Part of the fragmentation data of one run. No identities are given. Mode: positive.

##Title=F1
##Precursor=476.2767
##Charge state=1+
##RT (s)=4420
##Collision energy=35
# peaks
335.3080,1000
458.2158,59

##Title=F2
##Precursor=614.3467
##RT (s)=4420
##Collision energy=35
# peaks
223.2208,230
338.3328,213
403.3605,168
404.4008,282
442.3765,190
467.3702,167
483.4434,243
495.2257,155
525.3036,251
532.0927,230
540.4584,295
578.6287,320
581.5092,210
587.3714,187
595.3540,1000
596.4271,935
597.4454,424
605.0139,409

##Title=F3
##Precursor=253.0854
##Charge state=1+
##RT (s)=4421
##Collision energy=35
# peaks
129.0293,123
151.0409,1000
151.9736,130
167.1236,31
197.1707,45
225.0755,85
238.1780,132
239.1102,50

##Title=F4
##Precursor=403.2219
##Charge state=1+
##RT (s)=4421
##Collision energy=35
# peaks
130.0066,34
165.1015,45
196.0367,34
211.0728,434
231.1229,31
232.0392,38
234.0898,122
274.1718,302
276.1671,32
340.3188,61
342.3683,70
357.2497,125
358.3101,102
367.3940,72
368.2847,216
375.2856,347
385.4397,248
386.2769,1000

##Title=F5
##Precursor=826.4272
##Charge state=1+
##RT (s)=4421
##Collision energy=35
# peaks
483.5092,110
500.5327,149
501.5076,320
502.5258,133
566.4269,87
568.5363,165
612.4604,371
613.4729,156
630.4055,240
648.4671,167
649.4589,83
687.4272,87
746.5536,121
751.4544,85
790.4992,693
791.5101,316
808.5449,1000
809.5907,552

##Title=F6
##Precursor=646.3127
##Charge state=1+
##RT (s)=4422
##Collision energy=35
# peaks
210.1684,122
274.2657,79
309.1116,501
313.1521,287
321.1843,65
327.3078,63
339.2980,62
370.3412,188
371.2783,199
375.4094,83
396.3906,166
398.2715,100
414.3036,261
499.2915,792
517.3302,1000
571.4937,170
627.2772,60
628.4463,115

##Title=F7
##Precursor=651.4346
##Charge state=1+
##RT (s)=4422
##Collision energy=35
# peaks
425.3038,78
426.3531,25
601.4351,248
602.5348,90
619.2717,53
620.2890,26
633.4732,1000
634.4526,370

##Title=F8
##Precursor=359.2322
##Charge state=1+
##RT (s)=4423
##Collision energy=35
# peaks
148.1654,35
174.1766,29
188.1407,25
191.1900,33
193.1045,88
205.0761,137
259.2891,23
261.2365,24
272.2045,215
276.2574,47
280.3513,23
282.2596,51
300.3156,676
314.1991,52
323.2136,23
324.3205,146
341.2459,410
342.2494,1000

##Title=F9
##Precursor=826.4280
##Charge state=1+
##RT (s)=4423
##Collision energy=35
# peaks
483.3096,111
500.5916,133
501.5133,283
502.4772,111
566.4743,71
568.5931,165
612.4660,384
613.4673,156
630.4974,154
648.4523,179
687.4543,91
715.4500,78
746.6125,142
751.4960,76
790.5754,629
791.4971,260
808.5137,1000
809.6098,513

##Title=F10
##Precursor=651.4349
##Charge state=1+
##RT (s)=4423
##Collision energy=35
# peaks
425.2863,65
426.3145,23
601.4659,217
602.5331,88
619.3724,63
633.4490,1000
634.4290,341

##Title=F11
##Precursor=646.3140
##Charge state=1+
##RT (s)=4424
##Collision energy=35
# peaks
210.1357,175
221.1150,64
274.1014,80
309.1416,695
313.1033,299
321.0219,87
339.3529,69
347.2677,67
370.3630,215
371.3045,214
396.3250,213
398.3098,74
414.3089,326
471.1996,67
499.2399,870
517.2468,1000
571.5298,166
627.4807,70

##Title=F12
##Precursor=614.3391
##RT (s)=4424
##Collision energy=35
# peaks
378.2953,292
441.3488,276
449.2177,245
488.2074,210
514.3928,272
540.5999,206
541.2633,181
563.2906,305
567.6390,237
568.6583,278
582.5507,928
585.2591,342
586.5181,258
595.3707,838
596.4888,1000
597.3531,181
605.3145,362
605.9407,185

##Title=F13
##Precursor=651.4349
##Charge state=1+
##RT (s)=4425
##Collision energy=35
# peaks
425.2605,73
601.4120,234
602.4693,95
619.3657,57
620.4755,22
633.4545,1000
634.4443,356

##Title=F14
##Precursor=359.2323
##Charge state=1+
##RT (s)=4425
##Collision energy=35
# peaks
148.0708,30
172.0520,21
187.9436,28
191.0397,36
193.0344,69
205.0737,132
230.2055,25
261.2793,27
272.1839,220
276.1884,55
280.2274,31
282.2319,56
296.2723,40
300.2159,728
314.3152,31
324.2945,133
341.3602,416
342.3186,1000

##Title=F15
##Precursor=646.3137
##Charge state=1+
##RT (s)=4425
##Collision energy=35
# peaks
210.0581,171
309.0909,438
313.2017,381
321.2183,86
325.1793,84
339.3851,70
347.3052,66
370.2411,209
371.2954,211
375.3990,87
396.4147,265
398.3301,118
414.2460,269
499.2331,837
517.3004,1000
571.3495,187
627.4349,84
628.4979,163

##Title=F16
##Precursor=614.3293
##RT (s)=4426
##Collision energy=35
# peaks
279.1410,251
395.4817,224
397.6519,201
468.4552,212
469.2738,476
493.9047,193
540.3405,405
545.5927,181
552.7660,185
553.6668,213
566.3851,218
568.1826,478
570.2710,194
582.4165,199
583.0790,222
595.4249,561
596.2126,1000
597.5812,357

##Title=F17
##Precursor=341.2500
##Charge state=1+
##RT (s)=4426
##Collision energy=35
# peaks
109.0759,24
121.0896,32
135.0427,49
149.1365,23
217.2167,21
247.2936,59
323.2315,1000

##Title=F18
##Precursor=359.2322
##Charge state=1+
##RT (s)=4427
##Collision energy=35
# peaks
148.1174,23
172.1001,22
190.1940,30
191.1518,28
193.0146,59
205.0748,106
261.2553,22
272.2034,174
276.2705,58
280.3050,30
282.2767,47
288.2947,24
296.2246,33
300.1829,681
314.2966,28
324.2698,123
341.2354,365
342.2338,1000

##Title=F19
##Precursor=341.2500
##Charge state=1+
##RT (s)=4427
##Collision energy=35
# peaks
109.0081,23
121.1361,29
135.0834,30
149.1575,21
217.1090,22
231.1924,24
247.2452,60
294.3106,27
305.2950,34
323.2547,1000

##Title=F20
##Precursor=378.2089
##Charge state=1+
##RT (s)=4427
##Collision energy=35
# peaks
118.0000,128
135.9520,1000
146.0590,115
147.0530,22
243.1391,230
277.0739,45
308.2903,46
332.1213,25
350.3677,32
359.3293,305
360.2819,215
369.0792,42

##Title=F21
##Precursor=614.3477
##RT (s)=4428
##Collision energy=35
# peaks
407.2234,221
425.3799,279
439.2896,133
441.4457,161
443.4969,132
481.4463,135
483.2133,137
568.3303,243
576.8930,143
578.1774,194
581.4655,199
582.4157,266
586.8537,153
595.2819,702
596.2227,1000
597.2607,163
605.1301,160
606.2706,151

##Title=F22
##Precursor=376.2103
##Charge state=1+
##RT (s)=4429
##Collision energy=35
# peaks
117.8653,139
127.9061,21
135.9536,1000
146.0603,95
147.0994,40
243.1613,211
277.1584,35
294.2178,49
308.1556,35
332.1261,34
350.3009,23
359.3074,317
360.3093,202
369.8722,28

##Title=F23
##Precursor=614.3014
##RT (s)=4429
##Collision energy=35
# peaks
255.2867,107
308.0115,101
308.9464,128
475.3298,120
493.0829,111
505.0897,100
507.1236,107
539.1943,151
549.3411,138
553.3502,205
555.5729,95
569.2459,107
570.3303,118
581.8035,177
586.4095,129
595.4192,1000
596.4461,470
597.6947,308

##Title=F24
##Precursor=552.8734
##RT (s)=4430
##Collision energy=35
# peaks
365.9360,41
374.2780,105
376.2084,35
403.3489,124
404.3122,171
405.3450,1000
406.3287,121
423.1282,117
424.0561,49
477.3151,93
487.8980,32
495.3049,33
505.9877,34
520.5554,79
534.2549,160
535.2891,99
536.5344,54
543.2971,82

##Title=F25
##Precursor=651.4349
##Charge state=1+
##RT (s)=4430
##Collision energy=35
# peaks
425.4406,31
426.3994,43
602.4302,199
603.5920,49
620.3722,38
634.4088,1000
635.4286,226

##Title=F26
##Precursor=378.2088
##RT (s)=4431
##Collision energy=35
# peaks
117.9097,127
136.0451,1000
146.0308,76
147.0972,27
243.1313,276
277.2167,33
294.2926,41
308.2870,41
319.1665,20
332.2433,33
350.2953,55
359.2704,338
360.3437,202
369.3622,38

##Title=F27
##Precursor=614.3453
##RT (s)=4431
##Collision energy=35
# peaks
459.3892,151
472.7919,121
493.1466,165
497.9203,151
531.8422,106
540.3251,172
553.5428,103
555.1881,278
556.1900,186
568.3393,260
581.4895,219
583.3466,162
584.6031,112
586.7860,176
595.4876,514
596.3049,1000
597.3456,237
605.4133,316

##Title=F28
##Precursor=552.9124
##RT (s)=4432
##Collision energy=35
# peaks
374.2767,171
403.2818,99
404.2208,104
405.2883,1000
406.3232,90
423.1387,104
424.1632,32
476.4900,46
477.4481,154
478.4771,47
506.3360,37
509.3691,54
520.5665,47
524.3344,34
534.2739,286
535.4114,136
536.3798,31
543.3688,58

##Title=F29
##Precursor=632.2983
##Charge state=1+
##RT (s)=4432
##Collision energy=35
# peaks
191.8293,48
204.0338,50
295.0878,608
307.2182,72
349.3053,65
356.3543,279
375.2031,55
382.3475,634
384.4528,181
400.2804,162
417.4294,69
439.1950,48
485.2689,1000
503.3314,72
557.4656,194
613.4084,56
614.3805,87
615.4349,56

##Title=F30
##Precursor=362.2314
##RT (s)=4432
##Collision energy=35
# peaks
131.9664,1000
274.2918,25
302.2526,67
326.3242,50
334.3019,20
343.3020,94
344.2653,180
345.2762,45

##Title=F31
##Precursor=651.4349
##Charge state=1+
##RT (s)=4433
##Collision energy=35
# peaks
271.1545,109
425.3701,62
519.1709,59
601.4442,248
619.2264,53
633.4051,1000

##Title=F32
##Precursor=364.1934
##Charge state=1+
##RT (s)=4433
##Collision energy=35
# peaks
121.9338,1000
131.9263,100
132.9947,41
243.1284,412
275.2078,254
277.2134,25
318.1777,26
320.2865,42
345.2272,65
346.2495,146
347.0268,29

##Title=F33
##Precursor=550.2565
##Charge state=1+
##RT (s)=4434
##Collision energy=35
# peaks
179.1027,23
403.2437,1000
421.1318,103
475.3102,93
532.3958,24

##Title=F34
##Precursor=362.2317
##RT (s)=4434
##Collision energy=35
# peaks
131.9792,1000
170.1036,27
301.3098,20
302.3093,64
326.3691,31
343.3018,76
344.2813,179
345.3636,24

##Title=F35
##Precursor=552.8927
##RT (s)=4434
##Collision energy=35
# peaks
308.2407,30
310.2037,32
374.3735,186
403.2969,99
404.2255,106
405.3673,1000
406.2986,113
423.1693,183
477.5593,52
489.1208,30
491.3643,37
495.2910,28
507.3870,34
524.4665,28
534.3527,236
535.3320,117
543.3981,65
543.9981,38

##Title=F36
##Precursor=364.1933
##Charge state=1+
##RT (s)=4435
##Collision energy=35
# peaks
121.9394,1000
132.0477,34
133.0610,25
243.1355,361
275.2237,232
277.2057,28
320.3536,28
345.3691,27
346.2363,99
347.1184,21

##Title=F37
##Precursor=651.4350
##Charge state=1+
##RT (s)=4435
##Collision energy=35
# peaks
271.1880,162
425.3746,74
519.2371,97
601.4155,254
619.4005,49
633.4446,1000

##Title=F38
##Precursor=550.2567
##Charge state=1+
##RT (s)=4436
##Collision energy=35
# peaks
403.3103,1000
421.1661,69
475.2914,70
532.3400,36

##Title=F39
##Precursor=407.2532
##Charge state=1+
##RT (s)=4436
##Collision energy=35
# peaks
288.3077,25
320.3050,824
330.2278,24
345.2760,138
347.4240,44
363.3877,146
372.3197,40
375.3093,142
379.3316,29
389.3063,1000
390.3874,133

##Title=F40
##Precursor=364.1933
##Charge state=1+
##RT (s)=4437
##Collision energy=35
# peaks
121.9220,1000
243.2279,376
275.1860,210
320.2397,38

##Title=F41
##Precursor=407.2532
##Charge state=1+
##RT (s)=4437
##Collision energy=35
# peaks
288.2664,23
320.2646,808
345.3641,156
347.4163,32
363.3522,121
372.2894,37
375.3025,114
379.3362,20
389.3150,1000
390.2653,110

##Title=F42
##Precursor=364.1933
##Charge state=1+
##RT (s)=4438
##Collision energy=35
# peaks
121.9569,1000
122.9842,40
243.1123,311
244.2482,68
275.1214,204
276.1519,53
277.2061,24
346.2882,79
347.1792,41

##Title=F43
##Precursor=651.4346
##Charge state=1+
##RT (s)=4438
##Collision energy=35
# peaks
271.1631,267
425.3932,66
519.1944,164
601.4319,292
619.2779,45
632.8788,105
633.4898,1000

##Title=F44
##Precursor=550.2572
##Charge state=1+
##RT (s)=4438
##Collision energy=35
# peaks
403.2892,1000
421.2689,77
475.3668,95

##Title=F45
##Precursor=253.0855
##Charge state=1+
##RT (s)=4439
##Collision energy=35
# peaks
103.0867,29
107.0502,39
129.0689,93
151.0044,1000
151.9996,80
169.0083,30
183.2352,22
185.0178,33
197.0965,54
211.1271,26
217.1718,29
225.1310,55
235.0788,50
238.1059,212

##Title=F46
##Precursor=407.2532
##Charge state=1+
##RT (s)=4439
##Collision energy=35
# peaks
288.3077,22
320.2401,792
331.3544,260
345.3012,162
347.3882,31
363.2603,106
372.3428,21
375.3055,94
389.3047,1000
390.3302,104

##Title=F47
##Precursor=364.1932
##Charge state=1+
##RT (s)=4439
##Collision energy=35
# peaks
121.9371,1000
123.0052,38
243.1496,283
244.1791,58
275.1237,207
276.1367,33
346.3774,85

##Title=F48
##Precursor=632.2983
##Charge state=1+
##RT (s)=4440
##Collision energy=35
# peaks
204.1613,45
260.2885,36
295.1055,576
300.2159,35
307.1149,82
333.2318,34
348.2502,50
349.2939,63
356.3292,232
382.2833,724
400.1816,141
417.3945,79
429.1197,39
485.2514,1000
503.3248,70
557.4266,125
613.5407,54
614.3527,80

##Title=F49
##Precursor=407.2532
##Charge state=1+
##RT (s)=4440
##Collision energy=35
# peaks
289.2229,35
291.2909,33
320.2246,426
321.2752,570
331.3311,36
332.4068,147
345.3388,174
346.3337,148
347.2924,64
363.2459,121
364.3885,123
372.4159,85
373.3572,38
375.2536,103
376.3560,92
389.2708,231
390.3133,1000
391.3427,78

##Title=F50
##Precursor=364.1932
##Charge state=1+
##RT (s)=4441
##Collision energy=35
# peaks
121.9147,1000
122.9509,37
243.1197,314
244.2140,61
275.1385,194
276.1451,52
346.2245,62
347.1667,27

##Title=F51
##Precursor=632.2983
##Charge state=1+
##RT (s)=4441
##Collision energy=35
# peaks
204.0428,67
295.1462,566
307.1357,74
323.1762,44
348.2476,50
349.2783,47
356.3019,290
382.3223,638
384.3255,123
400.2458,107
416.4861,55
417.3676,75
429.2614,59
485.2460,1000
503.1760,60
557.3888,130
613.4104,38
614.4532,67

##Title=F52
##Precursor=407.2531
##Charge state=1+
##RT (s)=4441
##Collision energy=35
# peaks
289.3424,58
320.2367,691
321.2745,570
330.2987,37
345.2420,267
346.3311,197
347.3853,86
348.2348,32
358.2898,36
363.3123,158
364.2897,119
372.3073,119
373.3086,32
375.3543,130
376.3640,124
389.2868,399
390.3195,1000
391.2346,94

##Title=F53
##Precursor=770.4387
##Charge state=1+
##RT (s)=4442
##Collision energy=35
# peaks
379.3196,503
435.7135,386
538.4839,320
596.5811,398
623.3434,1000
624.5527,225
640.7126,275
641.4249,283
651.3901,240
679.1656,455
682.2751,635
683.3671,220
724.5291,347
726.1613,214
738.6200,272
751.4974,917
752.5113,851
753.7708,368

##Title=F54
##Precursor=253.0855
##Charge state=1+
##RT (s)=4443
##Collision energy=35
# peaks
128.9784,116
150.9587,1000
152.0226,47
167.1551,23
197.0017,47
207.1868,41
211.1293,23
225.2171,100
226.1639,23
234.8954,54
237.9166,148
239.2007,41

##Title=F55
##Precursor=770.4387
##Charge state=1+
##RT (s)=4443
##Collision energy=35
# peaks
363.3391,230
364.2371,264
391.3050,214
430.2332,260
541.8799,315
563.2949,314
572.3234,245
623.4557,869
656.4264,316
668.3243,366
696.4622,323
711.4808,230
724.0070,363
734.3912,265
737.9380,546
751.7314,487
752.6133,1000
755.8234,379

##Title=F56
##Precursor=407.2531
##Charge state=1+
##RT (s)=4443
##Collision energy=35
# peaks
291.2906,61
320.2377,658
321.2759,686
331.3621,72
332.3553,132
345.2496,325
346.3143,246
347.3052,102
348.2652,46
363.3470,160
364.3487,141
372.2687,155
373.3634,52
375.3139,133
376.4143,135
389.3625,389
390.3330,1000
391.3183,159

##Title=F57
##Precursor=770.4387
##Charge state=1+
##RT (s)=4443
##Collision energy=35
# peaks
355.3431,183
400.3184,193
503.0294,159
523.3745,245
571.4828,183
577.2264,170
581.1841,164
605.1840,141
618.8170,166
624.4343,202
625.4761,140
641.7357,419
642.5087,229
649.4127,178
716.5591,140
738.6093,210
753.4760,1000
754.4050,161

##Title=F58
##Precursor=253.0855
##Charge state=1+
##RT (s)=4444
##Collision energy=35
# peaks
129.0723,59
151.0369,1000
152.0578,165
167.1284,51
179.0869,46
197.1699,43
213.1827,30
225.2288,50
235.1927,51
238.1546,106
239.1947,59

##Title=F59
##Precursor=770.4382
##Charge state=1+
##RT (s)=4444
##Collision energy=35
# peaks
338.1904,201
364.2680,163
389.4501,154
391.3461,160
482.3689,313
583.9882,200
608.8401,257
623.4700,224
687.2444,283
697.5172,248
702.6616,160
710.7785,384
714.7953,219
724.1760,148
726.3943,203
752.7437,1000
754.7266,313
758.0318,347

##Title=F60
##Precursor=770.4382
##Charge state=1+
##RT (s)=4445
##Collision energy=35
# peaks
363.3109,156
474.4690,117
477.3077,130
516.5824,118
597.5106,122
598.3465,120
624.0187,194
642.5659,281
649.4508,364
651.7891,257
690.9612,144
711.4335,127
722.3834,123
725.9773,288
735.2773,209
739.1420,214
753.4026,1000
754.5403,203

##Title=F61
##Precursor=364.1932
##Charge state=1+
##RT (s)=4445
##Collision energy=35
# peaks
121.9599,1000
122.9919,255
124.0126,219
243.1298,172
244.1549,330
245.1657,35
275.1908,49
276.1774,218
277.1675,86
278.2045,23
321.3478,22
333.3165,25
347.3278,122
348.2415,67

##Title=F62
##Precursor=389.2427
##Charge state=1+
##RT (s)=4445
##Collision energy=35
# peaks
278.2321,66
298.3340,96
302.3473,53
303.2010,103
312.2666,126
320.2399,124
322.3794,72
328.2997,49
329.3115,106
339.2746,89
340.2324,996
345.3560,51
347.2734,80
354.2493,125
357.2686,1000
371.2784,279
372.2733,191
375.2999,61

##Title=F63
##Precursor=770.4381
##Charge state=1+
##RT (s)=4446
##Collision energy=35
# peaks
381.3945,242
435.3755,238
451.7160,220
514.3878,171
585.5377,272
617.4632,168
623.8811,182
627.6032,192
641.1994,294
646.8913,174
697.5566,205
708.9771,244
715.2177,175
717.0297,301
727.4280,495
753.3874,1000
754.1641,188
757.1605,162

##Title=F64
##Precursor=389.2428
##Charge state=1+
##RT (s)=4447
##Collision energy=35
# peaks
229.2290,46
274.1558,55
278.2927,61
298.2912,76
302.3404,53
303.2428,74
312.3254,107
320.2282,117
322.3380,66
329.3504,67
340.1619,1000
345.3657,58
347.3836,88
354.3814,135
357.3168,924
371.3130,273
372.3860,140
375.3380,67

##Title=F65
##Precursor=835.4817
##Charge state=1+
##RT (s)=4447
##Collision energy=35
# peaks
353.2458,252
429.3120,561
451.2907,174
586.9136,186
632.5257,232
635.1289,279
645.3594,175
696.6439,201
715.7462,532
759.6559,514
762.3078,178
790.9122,226
791.5709,1000
793.3290,179
803.8203,209
804.7271,206
816.4959,221
817.6845,600

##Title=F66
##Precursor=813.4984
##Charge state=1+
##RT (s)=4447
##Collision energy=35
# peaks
249.1568,392
481.4399,431
552.5771,678
593.7404,281
595.1836,300
613.4399,416
619.6478,392
674.4833,339
683.6307,543
689.6100,330
712.3209,315
737.5327,284
739.5263,944
749.6116,307
780.6059,588
795.4058,1000
796.4913,431
798.3668,398

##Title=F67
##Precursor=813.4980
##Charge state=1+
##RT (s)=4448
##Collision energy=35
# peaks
323.2508,398
458.5077,372
560.3847,395
572.4913,412
643.2332,558
648.1099,795
658.7712,368
673.9360,775
683.1061,437
693.5775,471
715.3773,453
717.6270,496
749.1221,500
769.7607,450
780.5308,509
781.7956,906
786.0474,667
795.4321,1000

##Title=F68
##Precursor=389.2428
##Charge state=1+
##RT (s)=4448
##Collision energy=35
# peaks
229.2155,57
246.1414,38
278.2438,66
298.2381,60
302.2872,65
303.2112,84
312.2588,125
320.2686,126
322.2402,84
329.3366,80
340.2622,917
345.3189,59
347.3262,104
354.3962,109
357.2975,1000
371.3046,314
372.3075,168
375.3535,61

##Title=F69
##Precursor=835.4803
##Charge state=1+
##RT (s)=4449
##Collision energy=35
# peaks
353.1257,160
371.1339,102
429.3970,421
588.0073,114
651.4844,79
706.0350,190
715.3483,176
727.8084,75
743.0089,91
759.4495,470
768.0057,139
769.0219,245
773.3598,88
774.4905,113
775.7775,114
791.5137,1000
816.8123,278
817.5897,143

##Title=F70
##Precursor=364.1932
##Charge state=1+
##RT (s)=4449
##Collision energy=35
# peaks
121.9571,1000
122.9800,253
124.0365,276
243.1396,189
244.1492,302
245.1237,36
275.1599,56
276.1596,211
277.1767,86
347.2963,141
348.3212,60

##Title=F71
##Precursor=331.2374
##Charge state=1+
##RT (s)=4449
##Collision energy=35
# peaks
110.0391,25
202.1148,26
222.1613,29
272.1999,141
286.3191,55
296.2911,38
314.2596,1000
315.3766,31

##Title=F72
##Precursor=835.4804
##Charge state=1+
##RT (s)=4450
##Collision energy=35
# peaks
300.9695,82
353.3357,230
429.3467,471
689.5436,102
690.1606,106
706.5222,125
715.6960,265
723.0646,89
758.6009,85
759.6942,298
771.7706,87
783.4771,115
791.6128,1000
793.5455,153
795.2927,90
799.4015,211
816.6200,313
817.5162,332

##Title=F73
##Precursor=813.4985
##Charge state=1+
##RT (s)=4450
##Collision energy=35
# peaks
483.4244,122
523.4042,189
621.7418,129
654.4262,117
655.7043,113
661.6009,119
681.5046,118
689.4020,349
692.5073,120
749.4754,177
754.1248,143
767.2799,220
769.8906,126
780.1828,224
781.7781,165
786.7903,124
795.3279,1000
796.5578,271

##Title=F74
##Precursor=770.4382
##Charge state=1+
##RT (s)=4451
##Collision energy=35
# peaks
405.1609,362
445.0877,255
513.0173,270
620.4337,291
642.4940,302
650.2819,280
652.4966,265
698.7779,275
700.8819,249
703.7552,319
712.6506,408
727.1104,396
727.9975,269
729.0058,315
740.4789,821
753.7861,1000
754.5979,273
755.5986,891

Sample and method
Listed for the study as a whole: Petroselinum crispum, blank sample
Mass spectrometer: LTQ-FT (Thermo Fisher Scientific)
Sample: treatment: cultivation shelf grown; cultivar: Paramount; organism: Petroselinum crispum; tissue: root
Data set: LC-MS analysis of parsley
